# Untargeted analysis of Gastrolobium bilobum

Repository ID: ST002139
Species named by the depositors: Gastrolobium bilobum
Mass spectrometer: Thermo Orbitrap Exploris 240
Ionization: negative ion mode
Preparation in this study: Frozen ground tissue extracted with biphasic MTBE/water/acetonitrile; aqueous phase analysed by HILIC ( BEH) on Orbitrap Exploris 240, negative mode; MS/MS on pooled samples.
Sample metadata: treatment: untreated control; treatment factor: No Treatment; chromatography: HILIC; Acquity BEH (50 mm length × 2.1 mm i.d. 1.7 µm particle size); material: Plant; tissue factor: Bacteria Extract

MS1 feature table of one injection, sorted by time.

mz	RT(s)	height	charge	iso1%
374.9067	195	1.8e4	-	-
146.9235	196	2.3e4	-	-
191.9462	196	3.4e4	-	-
234.8720	196	3.2e4	-	-
378.9184	196	6.6e4	-	-
190.9240	196	1.6e4	-	-
164.9570	197	6.6e4	-	-
254.9264	197	3.7e4	-	-
184.9159	197	2.5e4	-	-
275.9061	197	6.8e4	-	-
232.9322	197	3.8e4	-	-
226.9660	197	3.3e4	-	-
114.9899	197	2.9e4	-	-
148.9702	197	2.7e4	-	-
316.8745	197	9.1e4	-	-
446.9060	197	2.5e4	-	-
400.8568	198	3.1e4	-	-
227.0573	198	5.8e4	-	-
452.8499	198	3.6e4	-	-
112.9993	198	3.3e4	-	-
163.9288	198	2.8e4	-	-
259.9187	198	2.3e4	-	-
297.1526	198	2.1e4	-	-
182.9804	198	4.9e4	-	-
144.9918	198	3.7e4	-	-
159.8693	198	2.0e4	-	-
384.8618	199	8.4e4	-	-
82.9719	199	4.9e4	-	-
90.9887	199	2.6e4	-	-
322.9139	199	2.5e4	-	-
155.8741	199	1.1e5	-	-
230.7663	199	4.3e4	-	-
395.8935	199	3.4e4	-	-
237.8712	199	3.4e4	-	-
236.8700	199	2.0e4	-	-
262.9760	199	3.6e4	-	-
401.8520	199	3.1e4	-	-
250.8843	199	3.0e4	-	-
293.1763	199	2.5e4	-	-
84.9908	199	1.8e4	-	-
